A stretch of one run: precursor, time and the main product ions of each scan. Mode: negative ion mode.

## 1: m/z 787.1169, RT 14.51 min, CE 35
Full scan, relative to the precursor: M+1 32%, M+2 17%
315.2720	22
352.9668	8
383.2920	7
417.1727	7
426.9955	51
435.4268	9
444.1711	6
445.0074	100
496.0334	11
583.1115	17
624.9858	5
636.0687	9
652.7962	5
768.1522	7

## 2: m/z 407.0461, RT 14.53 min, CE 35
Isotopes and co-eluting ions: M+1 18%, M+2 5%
192.0579	9
203.0958	100
219.0555	19
272.0469	14
274.9326	17
287.0816	13
303.0168	12
304.1825	12
306.1219	15
331.1850	11
336.2948	10
362.7305	10
373.0667	16
389.1427	31

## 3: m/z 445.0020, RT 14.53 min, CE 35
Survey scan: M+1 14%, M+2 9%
202.9893	100
240.9565	1
426.9312	2

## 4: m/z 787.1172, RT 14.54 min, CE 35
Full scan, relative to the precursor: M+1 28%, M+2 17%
240.8597	12
314.9571	9
353.0954	9
382.6721	3
426.8763	28
442.8546	5
445.1119	100
454.1716	11
581.6990	5
583.0031	6
641.1713	4
653.2849	3
756.4653	5
767.9431	3

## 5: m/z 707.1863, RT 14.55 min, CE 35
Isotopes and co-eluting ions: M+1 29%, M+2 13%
203.1334	100
383.2309	5
388.8461	2
431.0809	4
463.3334	6
480.4016	4
501.9991	4
502.9433	15
545.3139	5
573.1624	4
605.4912	6
639.4097	7
662.9716	2
688.1449	9

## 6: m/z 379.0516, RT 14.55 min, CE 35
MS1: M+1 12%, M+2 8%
133.0177	5
207.1273	11
217.0144	7
245.0599	7
263.1071	8
292.9640	5
304.9802	10
319.1151	100
336.8240	5
341.1629	87
342.2234	5
343.0756	20
345.0472	20
360.8718	30

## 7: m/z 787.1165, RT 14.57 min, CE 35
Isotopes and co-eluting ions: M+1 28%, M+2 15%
233.2880	5
240.9027	9
314.9065	10
383.3435	4
427.0151	50
444.9484	100
454.7863	4
483.0291	8
538.9597	4
565.1179	3
580.0955	2
584.3269	3
608.5969	2
769.2607	8

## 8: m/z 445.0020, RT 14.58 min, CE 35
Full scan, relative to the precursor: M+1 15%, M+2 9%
203.0110	100
427.0852	2

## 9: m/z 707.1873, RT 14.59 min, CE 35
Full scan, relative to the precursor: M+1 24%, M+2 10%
203.0541	100
333.1417	4
365.3796	10
426.7543	6
456.7828	2
503.0021	5
527.1896	4
571.3686	6
587.3874	4
626.2773	2
645.2680	6
661.4086	2
663.3900	7
688.6623	6

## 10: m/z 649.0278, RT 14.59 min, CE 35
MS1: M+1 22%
203.0604	8
342.0883	13
404.8670	13
416.0858	8
426.9730	24
444.9901	100
503.3654	13
588.2329	32
589.1060	9
589.7387	8
605.7563	17
606.3920	48
607.2659	22
616.3083	28

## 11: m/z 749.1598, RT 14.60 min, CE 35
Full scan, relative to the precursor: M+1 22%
224.9398	8
261.0533	10
410.8925	15
483.0892	100
500.9338	15
557.1278	33
573.0765	27
577.1109	26
586.2527	25
619.7908	20
645.3539	16
650.9643	32
670.4844	17
703.9130	18

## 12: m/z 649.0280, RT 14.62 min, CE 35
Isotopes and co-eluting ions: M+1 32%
341.9939	9
384.9526	13
397.0155	11
415.9911	25
427.1036	38
444.9578	100
514.9239	12
587.2213	12
588.2337	33
589.3979	22
606.2994	81
607.3118	23
616.3405	44
617.4274	14

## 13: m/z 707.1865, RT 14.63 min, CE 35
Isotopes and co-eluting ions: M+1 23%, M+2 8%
203.0463	100
213.9498	3
430.9727	4
457.2391	3
467.0703	3
501.0571	4
502.9537	16
592.2249	3
603.0049	4
656.8970	2
661.5595	4
674.2028	3
688.2737	5
689.0617	6

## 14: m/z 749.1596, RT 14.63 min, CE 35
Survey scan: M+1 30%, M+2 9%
350.9705	15
407.0843	37
443.5160	55
465.0616	26
544.5218	16
545.1883	47
615.2822	15
644.9410	46
647.3341	14
651.3594	100
705.1465	30
731.4663	20

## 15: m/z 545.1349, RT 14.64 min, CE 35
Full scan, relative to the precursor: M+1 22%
203.0951	60
204.1148	22
205.0503	11
322.8722	20
337.2218	7
342.1206	13
343.0901	16
370.8337	10
413.0278	100
457.1121	28
484.5861	15
529.2070	19

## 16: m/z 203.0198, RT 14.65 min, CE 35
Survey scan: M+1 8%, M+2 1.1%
69.0021	44
73.0057	10
78.9591	5
87.0045	14
96.9445	100
99.0130	4
113.0042	4
115.0488	45
117.0004	5
122.9776	3
128.9567	10
140.9198	86
158.9609	11
184.9056	19

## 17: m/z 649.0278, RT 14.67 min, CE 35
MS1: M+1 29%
266.0984	11
342.1997	10
398.2421	13
415.3491	11
427.0388	21
445.0636	100
556.3331	10
587.4105	15
588.2505	56
605.5345	12
606.3373	88
607.3486	24
616.2903	33
617.1506	14

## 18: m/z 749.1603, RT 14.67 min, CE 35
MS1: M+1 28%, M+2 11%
351.1358	49
429.0505	34
450.8517	18
459.7245	20
483.3076	100
545.0278	82
586.6199	22
651.7540	73
661.2180	53
669.9407	34
712.8253	30

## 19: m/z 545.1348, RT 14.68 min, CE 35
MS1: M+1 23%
203.1546	26
204.2572	7
205.2212	6
211.1013	12
303.0967	13
323.0031	18
411.2770	12
412.9036	100
415.2873	13
457.1447	38
458.7990	21
459.4286	6
503.1935	9
528.9440	6

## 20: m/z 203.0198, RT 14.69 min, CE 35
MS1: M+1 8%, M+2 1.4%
69.0630	41
72.9317	10
79.0541	4
87.0415	13
96.9777	100
99.0667	4
111.0379	3
113.0709	5
114.9207	37
117.0159	4
129.0193	10
140.9413	82
158.9971	11
184.9971	16

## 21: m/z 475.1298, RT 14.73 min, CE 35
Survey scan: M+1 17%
138.9833	28
203.2453	19
225.0717	13
263.1376	17
325.0914	15
333.0961	9
337.2050	19
339.3232	33
385.2450	38
388.9959	40
415.1115	22
455.4913	26
457.2184	100
459.3029	40

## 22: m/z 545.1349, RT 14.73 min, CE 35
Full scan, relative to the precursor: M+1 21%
191.0677	13
203.1037	62
204.0547	21
205.1126	67
323.0581	12
325.1160	18
339.0292	11
343.2155	5
374.8698	8
413.0185	100
443.2510	7
460.1288	21
503.0209	13
529.1262	9

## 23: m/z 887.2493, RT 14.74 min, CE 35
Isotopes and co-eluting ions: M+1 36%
545.2288	7
645.4858	42
646.2776	100
683.7322	11
754.0567	5
784.3756	15
825.4782	15

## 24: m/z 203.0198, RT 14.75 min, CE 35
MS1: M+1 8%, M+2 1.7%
69.0177	42
70.9853	2
72.9975	9
78.9631	4
86.9136	14
97.0069	100
99.0564	2
111.0431	3
112.8992	4
114.9858	39
129.0792	11
140.9072	83
158.9370	13
185.0350	17

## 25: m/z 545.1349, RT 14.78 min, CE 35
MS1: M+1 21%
203.0103	100

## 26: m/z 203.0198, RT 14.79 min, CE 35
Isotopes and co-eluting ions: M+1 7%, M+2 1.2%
68.9105	38
73.0140	10
78.8992	4
86.9080	15
96.9252	100
99.0133	4
110.9941	4
113.0045	4
114.9014	37
117.0396	3
129.0545	11
141.0436	84
158.9452	11
184.9007	17

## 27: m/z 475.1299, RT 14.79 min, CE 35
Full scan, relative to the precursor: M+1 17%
165.1511	37
203.0549	73
253.3175	42
256.9020	20
279.9687	23
294.2736	36
294.9291	20
306.1725	33
316.1618	30
341.1801	42
385.2052	24
386.7964	28
389.1480	100
438.7856	34

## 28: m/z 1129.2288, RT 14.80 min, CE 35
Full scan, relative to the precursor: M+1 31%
1082.6375	100

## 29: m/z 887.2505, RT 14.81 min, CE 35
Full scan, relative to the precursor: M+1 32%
586.9957	10
645.1378	13
646.4205	100
771.1243	13

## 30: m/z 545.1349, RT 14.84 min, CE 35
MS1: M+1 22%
203.0068	100
403.2898	1

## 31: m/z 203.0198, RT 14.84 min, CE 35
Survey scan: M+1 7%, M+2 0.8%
68.9236	38
72.9175	9
78.9973	5
84.9468	2
87.0113	14
97.0155	100
98.9877	5
112.9926	4
115.0121	39
116.9064	5
129.0331	13
140.9470	88
159.0599	10
185.0603	19

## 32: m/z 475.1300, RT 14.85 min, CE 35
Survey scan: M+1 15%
203.0772	15
231.2918	13
238.8752	22
279.0169	8
281.1170	9
306.9571	7
341.4013	10
385.0867	33
386.3003	8
397.3520	14
431.4342	21
438.3543	6
457.2567	100

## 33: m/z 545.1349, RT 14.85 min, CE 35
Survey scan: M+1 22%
204.0828	100
328.0256	13
360.0925	13
411.9575	8
425.1056	10
455.1340	16
457.1014	20
493.1971	19
501.7274	15
516.4423	6
527.0916	48
528.2592	53
529.5200	28

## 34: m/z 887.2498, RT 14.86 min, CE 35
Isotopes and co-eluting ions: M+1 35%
424.1003	1
513.1494	6
535.1450	2
544.6370	2
585.0001	6
602.1798	5
645.3268	100
665.3885	3
682.2337	2
683.0709	9
694.7308	6
717.3116	8
807.3806	4
827.0872	8

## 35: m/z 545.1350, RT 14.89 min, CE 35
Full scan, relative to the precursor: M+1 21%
203.0332	100

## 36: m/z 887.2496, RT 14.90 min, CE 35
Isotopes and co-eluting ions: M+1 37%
381.9995	4
461.1923	2
541.3467	3
545.1401	5
645.2569	100
683.1622	10
789.6697	2
807.3269	13

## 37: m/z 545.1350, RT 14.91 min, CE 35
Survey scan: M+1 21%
186.2230	2
194.1215	5
202.9719	61
204.1098	100
314.1978	3
341.9749	7
347.2543	5
413.1157	5
442.2582	2
446.2936	4
456.0112	5
499.4299	2
527.1251	2
528.2416	5

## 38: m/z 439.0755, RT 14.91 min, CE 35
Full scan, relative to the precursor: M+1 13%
191.2085	41
224.7823	20
259.0015	74
276.8169	63
302.8971	13
304.1887	26
305.0448	100
332.0521	13
341.0819	38
347.1514	16
377.3957	13
397.0534	14
420.4255	56
421.2914	37

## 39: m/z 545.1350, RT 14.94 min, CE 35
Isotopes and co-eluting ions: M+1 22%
186.1732	4
202.8527	31
204.0815	100
227.0728	4
323.0801	4
372.1992	4
373.3789	3
411.6953	3
429.9492	7
442.1116	5
445.9462	5
447.1425	6
496.2097	3
526.9760	6

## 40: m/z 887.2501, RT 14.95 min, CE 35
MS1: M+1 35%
338.8159	8
542.9872	8
544.8875	4
639.2377	4
645.3817	100
715.1640	7
807.3669	6

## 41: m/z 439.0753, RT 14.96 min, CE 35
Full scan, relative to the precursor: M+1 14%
170.9956	7
191.1210	30
205.1691	5
224.9214	9
245.0055	9
249.0168	6
258.9298	44
277.0330	62
303.2549	6
304.9771	100
341.0118	88
344.9009	9
351.0291	14
421.2322	80

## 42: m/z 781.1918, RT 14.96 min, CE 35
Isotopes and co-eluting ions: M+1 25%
246.0582	7
327.0587	8
436.9542	18
439.1020	42
465.1219	5
498.9805	6
588.8028	15
632.9254	5
645.3068	100
673.3431	14
683.3426	26
693.1387	21
748.1060	19
762.6208	22

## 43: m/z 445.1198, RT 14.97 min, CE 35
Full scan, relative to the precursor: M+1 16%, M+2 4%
203.0112	100
334.7447	2
382.9942	1

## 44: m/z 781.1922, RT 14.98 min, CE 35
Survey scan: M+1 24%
233.1983	10
263.8512	11
276.9607	12
438.0386	10
438.9390	100
485.1166	12
495.7672	14
515.1870	22
606.9178	23
645.1497	100
646.8469	12
683.9122	15
706.5162	22
720.4157	20

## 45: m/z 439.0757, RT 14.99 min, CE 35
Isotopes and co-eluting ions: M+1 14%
209.2649	10
240.9510	11
258.9733	34
277.0380	31
305.1094	100
315.1265	11
334.8916	6
341.2482	61
349.3290	6
364.9711	9
373.0643	13
379.2585	6
411.0152	5
421.1212	38

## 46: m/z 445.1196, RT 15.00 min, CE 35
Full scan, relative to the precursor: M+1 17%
140.9572	1
203.0032	100
268.8281	1
341.1859	2
383.0630	2
401.3388	3
426.8607	2

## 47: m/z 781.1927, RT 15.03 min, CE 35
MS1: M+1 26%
439.0000	55
604.1119	3
605.8980	4
607.1412	17
644.1455	3
645.1778	100
646.7067	4
705.0004	10
719.5424	7
731.1884	5
735.2560	4
748.3959	8
749.0412	4

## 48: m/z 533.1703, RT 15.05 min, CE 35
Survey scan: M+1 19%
191.0577	100
386.8508	1
398.0887	1
483.2323	1
503.1467	1

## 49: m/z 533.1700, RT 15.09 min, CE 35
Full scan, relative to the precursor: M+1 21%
191.0834	100
290.8748	1
341.0409	1
473.4695	1

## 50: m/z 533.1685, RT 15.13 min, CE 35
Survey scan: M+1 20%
191.1026	100
501.2156	1
515.1294	2

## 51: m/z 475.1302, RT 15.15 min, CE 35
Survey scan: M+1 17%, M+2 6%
157.1184	2
266.3074	2
294.1926	1
299.9724	6
309.2808	1
325.2217	3
342.1839	7
353.2593	2
371.3806	3
378.2266	4
383.8293	2
389.2013	100
412.1738	3
457.9412	4

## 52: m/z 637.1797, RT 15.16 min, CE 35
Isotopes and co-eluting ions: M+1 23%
295.1690	73
416.3554	8
432.2272	4
433.0988	7
463.0427	4
487.1358	4
491.0093	4
503.2534	100
538.8397	15
547.6322	14
548.8078	5
575.2034	5
592.6400	3
619.4142	12

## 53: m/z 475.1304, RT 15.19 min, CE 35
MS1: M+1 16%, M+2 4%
133.1239	50
203.0545	20
204.9419	19
230.1350	10
339.3411	34
341.1759	100
343.2603	11
354.8388	13
374.8847	40
385.2318	21
438.0484	22
456.0337	11
457.3183	72

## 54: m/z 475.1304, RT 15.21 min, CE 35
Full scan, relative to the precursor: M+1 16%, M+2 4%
132.9993	1
133.9591	2
273.0811	11
291.2581	2
301.8936	3
342.1979	14
355.9583	2
370.9012	6
385.1233	2
386.0359	2
389.2256	100
431.8130	2
457.9680	6
459.3728	2

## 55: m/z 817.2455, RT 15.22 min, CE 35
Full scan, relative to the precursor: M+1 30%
340.7317	5
475.0076	16
480.1133	4
645.1924	100
645.8442	2
712.9577	2
719.0695	2
794.4824	1

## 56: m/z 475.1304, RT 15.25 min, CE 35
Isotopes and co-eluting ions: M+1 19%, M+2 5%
132.8320	7
191.0854	3
281.0958	17
295.2807	3
341.1676	100
370.2159	6
376.8307	18
385.3793	5
411.9545	6
412.7372	5
415.1160	17
428.4093	4
456.6610	88
457.4160	6

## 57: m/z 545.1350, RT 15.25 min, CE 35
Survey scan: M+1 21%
203.0472	100
238.0472	1
284.1027	1
293.2333	2
294.9016	1
321.2642	5
357.9985	4
365.0405	1
371.1438	2
446.5055	1
447.1363	4
500.8488	3
515.1531	2
527.1835	8

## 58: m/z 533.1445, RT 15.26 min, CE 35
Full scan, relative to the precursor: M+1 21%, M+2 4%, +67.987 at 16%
191.0409	100

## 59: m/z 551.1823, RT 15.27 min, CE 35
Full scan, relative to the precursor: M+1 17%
206.9715	1
209.0761	100
347.1445	1
358.9298	1
376.9242	1
430.9719	1
447.0106	1
505.0701	3
533.2085	5

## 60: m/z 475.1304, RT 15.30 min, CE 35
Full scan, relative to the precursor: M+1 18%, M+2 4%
133.0238	54
139.8814	4
191.2148	6
312.8896	11
322.8588	14
341.1898	100
370.9250	43
385.1992	32
394.9682	13
413.2432	17
421.2599	6
429.3776	10
455.2379	23
457.0337	72

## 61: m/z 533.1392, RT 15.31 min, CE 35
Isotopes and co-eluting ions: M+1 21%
190.9993	100

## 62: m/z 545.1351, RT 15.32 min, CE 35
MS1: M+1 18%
191.1257	5
202.1189	13
203.0294	100
293.1281	3
305.1597	3
313.2938	4
331.1456	2
346.1393	4
361.1679	2
409.1625	1
411.1776	3
507.1915	2
515.1679	4
526.1808	4

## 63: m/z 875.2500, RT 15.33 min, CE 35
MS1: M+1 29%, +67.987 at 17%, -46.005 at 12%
532.5089	11
533.1904	9
645.3307	100
701.1407	21
740.9922	14

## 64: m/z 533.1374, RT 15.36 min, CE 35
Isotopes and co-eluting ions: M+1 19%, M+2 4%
191.1384	100

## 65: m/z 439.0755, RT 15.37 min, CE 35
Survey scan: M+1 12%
172.8750	7
188.9276	10
191.0250	90
209.2148	8
236.9667	7
259.1598	100
277.2293	36
305.0688	75
317.2300	9
323.1489	15
334.9268	98
341.1105	98
376.9624	18
421.1378	64

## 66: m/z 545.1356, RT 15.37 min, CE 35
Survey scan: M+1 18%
203.1313	100
333.3091	2
349.3463	8
352.8851	6
363.0600	7
395.1595	3
425.2857	2
445.4146	4
447.1304	9
456.9507	5
501.2801	2
509.4001	2
514.1957	2
527.0659	6

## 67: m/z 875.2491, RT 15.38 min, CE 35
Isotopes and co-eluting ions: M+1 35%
468.4973	29
543.1842	42
579.2283	12
637.2661	9
645.2695	100
676.5377	20
701.1082	17
777.0937	9
856.9442	31

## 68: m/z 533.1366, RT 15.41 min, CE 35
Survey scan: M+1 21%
191.0846	100

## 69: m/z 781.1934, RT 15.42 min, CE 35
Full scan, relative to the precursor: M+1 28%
333.0898	4
335.2379	18
384.7939	4
397.0319	5
439.0046	100
456.4263	3
552.8068	5
568.9199	4
589.0164	20
645.2613	36
683.1649	16
720.8350	10
721.4731	5
750.7109	3

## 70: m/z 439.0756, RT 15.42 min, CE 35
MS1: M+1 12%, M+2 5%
190.8794	84
259.1096	74
266.9188	9
277.0473	36
288.8663	13
305.0914	57
307.0167	15
333.0681	7
333.8021	9
334.8932	100
341.0350	96
349.3350	11
408.8280	9
421.0507	69

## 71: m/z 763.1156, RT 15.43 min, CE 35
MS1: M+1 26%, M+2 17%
316.8770	11
321.0406	4
403.3025	4
421.0330	100
425.0564	5
477.1877	2
499.1617	5
570.4067	2
571.0804	3
589.0311	8
591.2021	3
664.8142	4

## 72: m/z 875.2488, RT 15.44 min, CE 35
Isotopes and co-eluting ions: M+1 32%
682.9527	100
776.9898	52

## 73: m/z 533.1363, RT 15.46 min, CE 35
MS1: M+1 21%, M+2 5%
191.0862	100
341.1014	1

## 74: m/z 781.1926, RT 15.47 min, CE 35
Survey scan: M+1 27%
246.9995	4
334.9475	18
385.2906	3
438.1547	7
439.0117	100
479.0851	10
587.3102	3
588.9594	51
645.4135	3
648.4377	9
681.2429	6
734.7235	9
750.9366	6
763.0275	6

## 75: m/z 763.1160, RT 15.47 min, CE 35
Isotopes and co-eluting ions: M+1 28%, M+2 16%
259.3274	2
316.9186	11
403.1921	3
418.9402	2
420.9985	100
468.1340	3
573.0469	4
662.2391	5

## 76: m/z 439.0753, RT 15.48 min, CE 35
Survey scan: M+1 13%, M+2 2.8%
191.0000	58
240.8082	16
247.0445	13
259.0328	71
277.0175	44
305.0456	15
334.1182	22
335.0553	100
341.1721	40
377.4286	9
393.0326	15
395.1532	17
420.0587	12
421.0732	91

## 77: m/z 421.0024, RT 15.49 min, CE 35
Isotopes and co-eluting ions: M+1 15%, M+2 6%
173.0623	2
191.0063	100
317.0743	3
402.9225	5

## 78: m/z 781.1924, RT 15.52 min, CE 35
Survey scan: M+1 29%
246.9177	3
317.1730	3
335.0059	2
421.0110	5
437.1263	4
438.0029	3
439.0549	100
447.0081	1
551.0901	4
589.0231	7
704.9184	4
720.4492	1
738.4117	2
749.1944	2

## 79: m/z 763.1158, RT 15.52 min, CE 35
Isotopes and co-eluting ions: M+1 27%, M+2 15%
255.0606	2
259.0641	3
317.1838	12
359.0016	4
420.9904	100
454.9806	12
571.2751	6
582.9825	11
596.9797	2
670.6930	2
745.2198	7

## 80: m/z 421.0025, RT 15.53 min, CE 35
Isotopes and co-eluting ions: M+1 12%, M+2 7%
173.0379	1
191.0840	100
317.0134	2
403.0464	4

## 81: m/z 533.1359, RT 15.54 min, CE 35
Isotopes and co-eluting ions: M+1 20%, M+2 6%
153.0481	3
191.0916	100
192.1412	80
238.0865	2
341.7612	28
372.2357	4
414.6618	5
435.8096	55
456.7451	7
457.6714	2
473.9214	4
489.0748	4
490.0642	7
516.2159	9

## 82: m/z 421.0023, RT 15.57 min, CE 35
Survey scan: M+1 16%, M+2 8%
190.9971	100
316.9500	2
403.0432	3

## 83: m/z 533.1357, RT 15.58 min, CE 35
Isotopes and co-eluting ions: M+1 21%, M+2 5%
191.1037	100
192.0979	68
237.7711	2
251.8484	3
341.8255	13
345.7089	2
427.9738	4
436.1124	52
443.9819	7
474.3224	6
489.3060	3
499.0010	3
502.0038	2
516.8419	6

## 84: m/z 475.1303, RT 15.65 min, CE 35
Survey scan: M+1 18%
133.0153	3
190.9496	3
254.1465	1
341.2371	18
369.0016	2
370.9783	18
383.1947	2
385.0367	13
387.2129	3
395.0250	5
412.8387	23
431.0667	2
438.9956	5
456.8600	100

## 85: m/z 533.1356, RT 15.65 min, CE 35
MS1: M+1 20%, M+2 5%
191.0631	100
192.0625	44
253.9662	4
329.9509	5
332.0569	6
341.8734	33
359.8298	7
414.4052	4
435.8170	56
438.1456	5
490.0112	3
491.5377	3
516.0040	9
516.9931	3

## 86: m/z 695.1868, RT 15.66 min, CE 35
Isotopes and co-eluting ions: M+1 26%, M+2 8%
259.9145	72
279.1629	50
351.6638	10
367.1656	24
399.7225	12
465.0759	34
503.3059	100
574.8936	43
586.8682	21
591.1966	10
597.3746	32
633.0840	15

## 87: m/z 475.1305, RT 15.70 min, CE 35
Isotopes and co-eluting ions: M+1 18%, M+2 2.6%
133.1369	2
239.1470	3
309.0128	3
318.8185	1
325.0004	2
341.0370	34
370.9656	21
385.1024	11
389.1799	1
412.9818	30
430.7693	3
437.2028	2
438.8669	2
456.9971	100

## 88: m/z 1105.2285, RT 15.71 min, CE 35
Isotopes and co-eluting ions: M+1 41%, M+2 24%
570.9213	41
900.7968	100
956.1449	46

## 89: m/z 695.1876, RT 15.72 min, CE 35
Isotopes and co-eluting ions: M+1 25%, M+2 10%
353.1783	100
409.0497	37
503.0172	62
528.9658	68
627.2252	75
631.2260	83

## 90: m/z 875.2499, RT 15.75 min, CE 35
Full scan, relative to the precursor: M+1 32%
733.6859	100

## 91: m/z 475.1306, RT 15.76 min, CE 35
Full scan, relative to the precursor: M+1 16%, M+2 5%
262.1853	1
295.0658	3
341.0284	8
370.9105	20
383.9965	1
384.8650	1
387.1064	2
412.9318	30
414.1902	3
430.9437	3
431.9370	3
438.3011	2
438.9612	9
456.8815	100

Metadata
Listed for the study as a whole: Petroselinum crispum, blank sample
Acquired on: LTQ-FT (Thermo Fisher Scientific)
This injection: cultivar: Paramount; treatment: greenhouse grown; organism: Petroselinum crispum; tissue: shoot
Dataset: LC-MS analysis of parsley
